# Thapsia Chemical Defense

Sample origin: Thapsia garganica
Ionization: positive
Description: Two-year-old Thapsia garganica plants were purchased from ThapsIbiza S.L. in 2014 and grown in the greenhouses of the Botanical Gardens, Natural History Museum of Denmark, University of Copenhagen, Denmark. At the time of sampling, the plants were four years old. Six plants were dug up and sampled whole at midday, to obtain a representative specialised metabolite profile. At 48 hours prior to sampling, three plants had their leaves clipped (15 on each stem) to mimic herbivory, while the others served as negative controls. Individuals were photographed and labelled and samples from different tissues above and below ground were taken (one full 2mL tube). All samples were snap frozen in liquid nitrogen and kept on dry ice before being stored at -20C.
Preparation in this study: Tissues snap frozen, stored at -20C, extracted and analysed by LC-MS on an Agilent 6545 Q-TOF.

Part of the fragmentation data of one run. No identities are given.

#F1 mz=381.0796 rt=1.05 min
(143.001 108)
(151.990 234)
(152.003 54)
(169.009 403)
(169.054 16)
(175.019 124)
(179.077 120)
(201.010 254)
(204.975 47)
(231.015 235)
(231.812 38)
(249.084 328)
(250.937 104)
(289.114 382)
(353.020 423)
(353.099 11)
(381.076 999)

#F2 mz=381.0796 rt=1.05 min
(133.100 454)
(143.126 999)
(143.166 70)
(145.099 480)
(145.129 27)
(160.073 199)
(160.104 32)
(170.942 70)
(173.013 270)
(215.948 304)
(249.234 110)
(308.932 637)
(321.769 851)
(327.942 278)

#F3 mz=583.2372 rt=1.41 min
(87.055 5)
(147.078 10)
(157.102 11)
(185.095 8)
(201.092 6)
(201.125 5)
(229.155 10)
(301.052 10)
(311.123 8)
(317.087 6)
(317.167 6)
(335.094 11)
(386.160 5)
(396.099 11)
(396.132 6)
(452.180 7)
(494.209 20)
(521.235 152)
(521.321 6)
(522.240 8)
(537.230 52)
(565.224 127)
(566.222 6)
(580.177 6)
(583.236 999)

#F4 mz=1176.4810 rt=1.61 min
(76.022 22)
(81.069 24)
(109.101 21)
(179.048 83)
(209.044 144)
(284.056 39)
(290.079 24)
(307.083 27)
(308.091 43)
(312.053 68)
(315.172 22)
(345.169 39)
(369.075 99)
(381.074 21)
(420.185 94)
(444.217 36)
(505.198 53)
(515.118 47)
(516.125 25)
(523.210 335)
(577.221 86)
(652.253 999)
(653.254 78)

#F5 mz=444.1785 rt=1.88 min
(69.069 63)
(172.013 42)
(172.091 34)
(211.145 52)
(244.261 42)
(248.031 36)
(290.042 31)
(291.072 107)
(307.044 999)
(308.052 50)
(308.146 29)
(313.144 44)
(333.170 21)
(340.158 21)
(341.659 22)
(366.095 47)
(400.181 237)
(400.944 25)
(444.178 679)

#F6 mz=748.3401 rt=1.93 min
(297.181 71)
(298.185 43)
(341.172 999)
(342.176 904)
(385.162 304)
(386.165 269)

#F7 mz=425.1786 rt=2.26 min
(43.017 43)
(43.054 32)
(71.049 81)
(143.085 27)
(147.080 120)
(161.096 159)
(185.060 27)
(189.090 209)
(199.075 33)
(203.106 43)
(205.085 44)
(213.090 63)
(217.085 67)
(231.101 95)
(233.080 189)
(241.086 82)
(249.111 139)
(251.089 64)
(259.096 157)
(277.107 842)
(277.167 33)
(278.110 34)
(295.118 207)
(321.137 440)
(365.158 256)
(381.167 999)
(381.263 38)
(382.169 61)

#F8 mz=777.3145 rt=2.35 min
(209.096 27)
(211.112 30)
(223.112 27)
(225.127 28)
(241.123 21)
(251.107 38)
(255.138 22)
(269.118 138)
(283.133 272)
(285.148 32)
(297.113 50)
(299.165 21)
(301.144 46)
(311.129 191)
(315.123 44)
(315.159 27)
(329.139 242)
(343.155 77)
(357.134 999)
(358.137 30)
(361.166 94)
(371.150 23)
(389.161 278)

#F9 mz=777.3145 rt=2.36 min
(169.101 57)
(181.101 44)
(183.117 144)
(195.117 86)
(197.133 233)
(207.117 57)
(209.097 198)
(211.112 104)
(223.112 271)
(225.128 211)
(227.107 60)
(239.143 60)
(241.086 47)
(241.122 166)
(251.107 244)
(253.122 108)
(255.102 204)
(255.138 179)
(269.118 999)
(279.102 52)
(283.133 880)
(285.149 75)
(297.113 137)
(301.144 82)
(311.128 187)
(315.123 205)
(329.139 290)
(357.134 245)

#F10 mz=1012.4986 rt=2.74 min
(111.041 26)
(249.088 24)
(327.156 170)
(328.159 82)
(355.151 73)
(356.155 22)
(415.172 36)
(517.240 885)
(518.244 999)
(519.246 23)
(1012.495 357)

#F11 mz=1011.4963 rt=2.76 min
(83.010 35)
(111.041 133)
(179.083 132)
(239.104 21)
(249.089 175)
(267.099 87)
(267.135 82)
(327.157 999)
(328.160 27)
(355.152 213)
(415.172 85)
(517.241 913)
(518.244 37)

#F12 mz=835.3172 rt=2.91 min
(43.017 31)
(55.054 48)
(83.049 999)
(83.094 32)
(99.043 40)
(139.036 67)
(161.060 29)
(189.091 28)
(191.070 72)
(207.065 66)
(209.080 163)
(219.101 175)
(233.080 26)
(233.117 75)
(235.059 163)
(235.095 78)
(247.096 111)
(261.111 143)
(263.091 101)
(289.107 39)
(291.123 469)
(307.117 71)
(313.103 170)
(329.099 822)
(329.190 26)
(339.184 60)
(429.152 317)
(430.153 27)

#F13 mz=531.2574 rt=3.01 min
(83.010 89)
(111.004 44)
(125.057 602)
(157.101 45)
(179.083 257)
(239.104 41)
(249.089 483)
(250.092 20)
(267.099 155)
(281.151 118)
(341.172 999)
(342.177 59)
(369.167 141)
(429.188 46)
(531.257 169)

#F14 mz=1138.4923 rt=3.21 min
(83.049 329)
(84.051 31)
(171.101 22)
(172.104 24)
(193.083 999)
(193.156 36)
(194.087 157)
(239.089 60)
(291.123 285)
(292.125 103)
(429.151 370)
(430.155 176)
(513.246 23)
(529.203 774)
(529.289 32)
(530.207 688)
(530.296 28)
(531.213 35)
(572.252 32)
(631.273 89)
(632.272 106)

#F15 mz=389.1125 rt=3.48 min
(149.045 491)
(167.055 24)
(207.032 135)
(223.064 999)
(224.064 49)
(281.051 504)
(297.083 246)
(355.070 120)
(371.102 23)

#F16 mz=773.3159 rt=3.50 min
(341.173 149)
(367.151 68)
(385.162 999)
(386.166 31)
(429.152 531)
(430.155 22)
(729.325 47)
(773.315 810)

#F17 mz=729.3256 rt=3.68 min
(83.050 23)
(341.173 227)
(385.163 999)
(386.165 57)
(387.214 35)
(685.335 29)
(729.325 662)

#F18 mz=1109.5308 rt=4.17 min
(69.032 48)
(83.049 129)
(109.101 50)
(127.110 48)
(210.083 20)
(215.162 48)
(237.145 260)
(243.158 41)
(277.107 58)
(283.150 54)
(291.122 259)
(365.193 31)
(429.188 260)
(473.213 325)
(559.248 209)
(573.266 999)
(573.386 22)
(574.267 64)

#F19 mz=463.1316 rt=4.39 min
(73.047 114)
(149.045 160)
(207.032 229)
(223.063 670)
(224.064 22)
(265.019 20)
(266.999 125)
(281.051 999)
(282.052 39)
(297.083 55)
(341.018 63)
(355.070 194)

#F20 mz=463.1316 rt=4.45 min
(73.046 110)
(147.065 23)
(149.044 180)
(207.032 249)
(223.064 710)
(224.064 26)
(266.999 135)
(281.051 999)
(282.053 32)
(297.083 48)
(341.018 57)
(355.070 226)

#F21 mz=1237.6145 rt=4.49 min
(573.267 999)
(574.269 39)
(687.335 212)
(1237.611 270)

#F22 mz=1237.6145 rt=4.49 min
(83.049 121)
(237.146 409)
(283.152 21)
(291.122 156)
(473.214 177)
(527.260 34)
(573.267 999)
(574.269 29)
(627.313 46)
(687.335 291)

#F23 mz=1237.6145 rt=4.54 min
(573.267 999)
(573.384 31)
(574.269 25)
(687.334 196)
(1237.610 255)

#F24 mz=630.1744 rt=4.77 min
(73.046 69)
(223.062 364)
(225.041 52)
(266.998 42)
(281.051 584)
(297.081 146)
(341.018 65)
(355.069 999)
(355.166 43)
(356.068 74)
(371.100 375)
(429.087 263)
(429.164 21)
(445.123 21)

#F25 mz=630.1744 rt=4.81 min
(223.063 392)
(224.068 25)
(225.042 108)
(266.999 25)
(281.050 175)
(297.082 443)
(298.082 44)
(299.062 124)
(341.018 33)
(355.069 999)
(356.072 80)
(371.101 971)
(371.198 24)
(372.102 26)
(373.080 116)
(429.088 272)
(430.084 24)
(445.118 168)
(447.099 162)
(505.088 27)
(595.136 122)
(630.175 110)

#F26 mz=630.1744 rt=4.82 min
(73.046 45)
(149.043 24)
(223.063 194)
(225.043 32)
(266.999 44)
(281.051 236)
(297.082 81)
(341.015 80)
(355.069 999)
(355.163 32)
(356.071 87)
(371.100 277)
(429.088 267)
(445.118 26)

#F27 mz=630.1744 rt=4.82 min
(45.015 27)
(73.046 999)
(73.090 34)
(119.085 22)
(147.065 64)
(149.045 49)
(205.015 21)
(207.031 452)
(209.010 44)
(223.064 192)
(224.060 26)
(225.043 30)
(265.019 49)
(266.999 924)
(267.081 26)
(267.999 47)
(281.051 666)
(282.050 43)
(324.983 35)
(326.966 25)
(339.037 29)
(341.017 336)
(342.021 38)
(355.069 577)
(356.070 65)
(429.086 36)

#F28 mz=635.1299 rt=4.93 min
(73.045 110)
(133.101 201)
(133.131 23)
(184.074 114)
(184.107 14)
(195.997 31)
(226.057 165)
(226.074 36)
(226.140 7)
(270.002 260)
(270.071 22)
(270.999 129)
(335.215 101)
(346.024 66)
(366.735 43)
(514.224 34)
(632.552 65)
(635.131 999)

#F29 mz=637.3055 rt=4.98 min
(346.778 9)
(452.281 6)
(481.271 13)
(492.303 13)
(504.382 10)
(508.402 10)
(523.393 8)
(523.439 10)
(525.181 23)
(539.434 5)
(578.041 10)
(581.240 129)
(581.432 7)
(581.766 5)
(631.102 19)
(633.617 21)
(634.018 5)
(637.305 999)

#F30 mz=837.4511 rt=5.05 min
(69.071 50)
(169.056 67)
(195.036 44)
(204.038 45)
(216.064 67)
(244.091 42)
(263.238 58)
(274.069 79)
(327.035 37)
(331.090 64)
(376.087 373)
(377.093 88)
(419.235 28)
(424.221 26)
(469.232 48)
(489.144 59)
(493.280 81)
(513.219 309)
(514.231 26)
(641.300 58)
(642.289 376)
(642.365 31)
(644.250 28)
(672.281 29)
(700.317 999)
(701.325 77)
(777.455 39)
(837.450 530)

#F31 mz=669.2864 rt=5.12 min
(83.049 118)
(265.177 451)
(291.123 163)
(311.182 33)
(501.243 181)
(601.298 999)
(601.394 27)
(601.427 24)
(602.299 71)

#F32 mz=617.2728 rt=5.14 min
(83.048 541)
(83.092 18)
(209.077 15)
(233.078 15)
(243.194 30)
(258.084 12)
(265.177 32)
(281.151 268)
(291.121 472)
(291.186 11)
(305.040 14)
(316.196 16)
(327.154 32)
(329.075 12)
(488.244 30)
(489.171 11)
(505.344 41)
(516.474 12)
(517.216 116)
(595.924 43)
(617.273 999)

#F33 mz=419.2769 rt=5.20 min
(76.887 999)
(76.921 137)
(133.099 661)
(144.002 435)
(144.057 43)
(213.103 47)
(401.258 219)
(419.278 287)

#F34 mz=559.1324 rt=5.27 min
(42.998 42)
(66.004 43)
(73.045 148)
(74.047 41)
(76.047 33)
(83.048 59)
(131.001 97)
(207.030 36)
(208.031 115)
(209.034 67)
(210.032 55)
(211.027 60)
(224.063 38)
(225.061 42)
(226.064 75)
(244.073 42)
(267.013 40)
(267.994 37)
(268.999 142)
(269.996 43)
(282.054 51)
(283.048 51)
(284.044 41)
(285.046 73)
(286.051 105)
(360.064 42)
(543.784 33)
(559.132 999)

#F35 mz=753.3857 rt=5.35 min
(81.068 21)
(95.084 21)
(121.100 22)
(269.210 34)
(325.239 85)
(365.230 138)
(367.152 448)
(385.161 45)
(407.141 21)
(429.151 999)
(429.226 39)
(430.155 24)
(709.390 44)
(753.378 264)

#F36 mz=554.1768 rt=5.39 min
(73.046 149)
(207.030 68)
(223.063 390)
(266.998 119)
(281.051 260)
(297.082 71)
(341.018 36)
(355.070 999)
(355.163 21)
(356.071 59)
(371.101 361)
(429.088 35)

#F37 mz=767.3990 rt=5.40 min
(71.085 22)
(83.085 20)
(155.087 22)
(195.138 22)
(305.051 22)
(321.147 73)
(325.238 31)
(327.287 21)
(365.229 217)
(381.166 425)
(443.167 999)
(443.479 21)
(444.172 99)
(663.393 21)
(723.409 22)
(767.396 420)

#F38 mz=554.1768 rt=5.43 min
(69.034 24)
(73.045 29)
(207.032 68)
(223.063 474)
(267.000 160)
(281.052 178)
(283.258 22)
(297.082 69)
(341.015 27)
(355.070 999)
(355.153 31)
(356.073 77)
(371.102 333)
(371.162 32)
(372.097 41)

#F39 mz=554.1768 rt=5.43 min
(73.047 999)
(73.090 31)
(147.065 118)
(207.033 667)
(208.033 52)
(209.219 21)
(223.064 439)
(265.018 66)
(266.999 443)
(267.063 29)
(267.999 46)
(281.051 692)
(282.050 61)
(283.262 27)
(311.294 28)
(324.988 47)
(339.038 63)
(341.018 135)
(355.071 122)

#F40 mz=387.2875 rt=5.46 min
(57.076 850)
(60.045 999)
(60.079 46)
(143.978 126)

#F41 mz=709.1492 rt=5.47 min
(186.220 10)
(283.053 8)
(298.082 8)
(311.256 6)
(372.102 5)
(433.219 8)
(467.373 7)
(597.482 34)
(628.427 5)
(641.192 5)
(665.596 5)
(705.162 5)
(705.219 5)
(709.149 999)

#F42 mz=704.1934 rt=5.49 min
(223.063 289)
(224.064 23)
(225.041 31)
(281.052 208)
(283.027 26)
(297.082 183)
(299.061 227)
(355.070 533)
(356.073 58)
(371.101 999)
(371.175 31)
(372.102 83)
(373.081 141)
(429.088 258)
(430.088 45)
(445.119 175)
(447.099 286)
(521.117 49)
(575.500 32)
(669.153 55)
(704.193 145)

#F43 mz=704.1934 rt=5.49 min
(73.048 21)
(147.064 33)
(167.055 42)
(207.030 50)
(223.063 680)
(224.062 27)
(225.042 74)
(250.967 21)
(281.051 548)
(282.048 23)
(297.084 246)
(298.082 22)
(299.060 38)
(341.018 67)
(355.070 999)
(355.161 23)
(356.072 45)
(371.100 591)
(372.100 43)
(415.034 33)
(429.089 712)
(430.087 72)
(445.118 79)
(447.099 21)
(503.108 32)
(531.289 22)
(575.501 104)

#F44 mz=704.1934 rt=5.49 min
(58.023 26)
(73.047 709)
(73.078 21)
(95.084 22)
(97.102 26)
(147.065 101)
(149.045 57)
(207.032 384)
(209.013 62)
(216.072 23)
(223.064 686)
(224.066 24)
(266.999 416)
(267.998 39)
(281.051 999)
(281.139 22)
(282.053 61)
(283.045 27)
(324.984 63)
(326.962 54)
(337.272 27)
(339.037 38)
(341.017 480)
(341.113 20)
(355.069 698)
(356.072 44)
(371.099 28)
(429.086 87)

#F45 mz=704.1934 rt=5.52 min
(149.045 22)
(223.064 305)
(225.044 53)
(281.051 135)
(297.083 167)
(299.062 168)
(341.019 25)
(355.069 403)
(356.073 20)
(371.102 999)
(371.195 25)
(372.103 66)
(373.080 92)
(389.112 26)
(429.089 285)
(445.120 154)
(447.100 226)
(448.101 24)
(503.103 27)
(521.118 37)
(575.502 35)
(669.155 56)
(704.192 95)

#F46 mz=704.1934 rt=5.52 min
(73.047 79)
(149.045 31)
(207.028 21)
(223.064 573)
(225.042 56)
(267.000 48)
(281.051 451)
(297.082 220)
(341.018 88)
(355.070 999)
(355.142 31)
(356.071 96)
(371.101 752)
(372.100 55)
(429.089 670)
(430.089 44)
(445.120 118)
(503.108 27)
(575.505 44)

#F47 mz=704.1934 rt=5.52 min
(67.054 23)
(73.047 595)
(147.066 125)
(148.064 23)
(207.032 377)
(209.010 22)
(223.064 585)
(224.066 26)
(225.046 25)
(250.970 23)
(265.019 33)
(266.999 485)
(281.052 999)
(281.115 28)
(282.052 65)
(341.018 617)
(342.016 37)
(355.070 924)
(355.137 29)
(356.072 50)
(371.103 23)
(429.087 225)

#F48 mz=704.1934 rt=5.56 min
(73.046 35)
(167.053 33)
(207.031 23)
(223.063 484)
(225.042 48)
(267.004 36)
(281.051 363)
(297.083 251)
(341.016 83)
(355.070 999)
(355.164 22)
(356.069 44)
(371.100 717)
(372.101 74)
(415.038 22)
(429.088 793)
(445.120 108)
(447.094 22)
(503.107 22)
(563.074 28)
(575.501 117)
(579.131 21)

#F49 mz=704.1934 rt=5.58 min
(73.046 48)
(223.064 252)
(267.000 38)
(281.051 167)
(297.082 178)
(341.020 59)
(345.171 37)
(355.071 999)
(356.071 52)
(371.101 477)
(429.090 339)
(430.087 21)
(445.120 91)
(574.490 20)
(575.506 77)

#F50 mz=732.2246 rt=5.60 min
(46.065 999)
(223.064 128)
(280.266 28)
(297.083 72)
(355.071 123)
(356.074 23)
(371.102 172)
(373.083 49)
(429.091 118)
(552.500 139)
(570.510 165)

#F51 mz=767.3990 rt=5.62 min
(102.091 34)
(186.220 30)
(337.767 24)
(399.179 123)
(482.857 25)
(630.282 20)
(723.408 999)
(723.548 21)
(724.411 47)
(767.403 330)
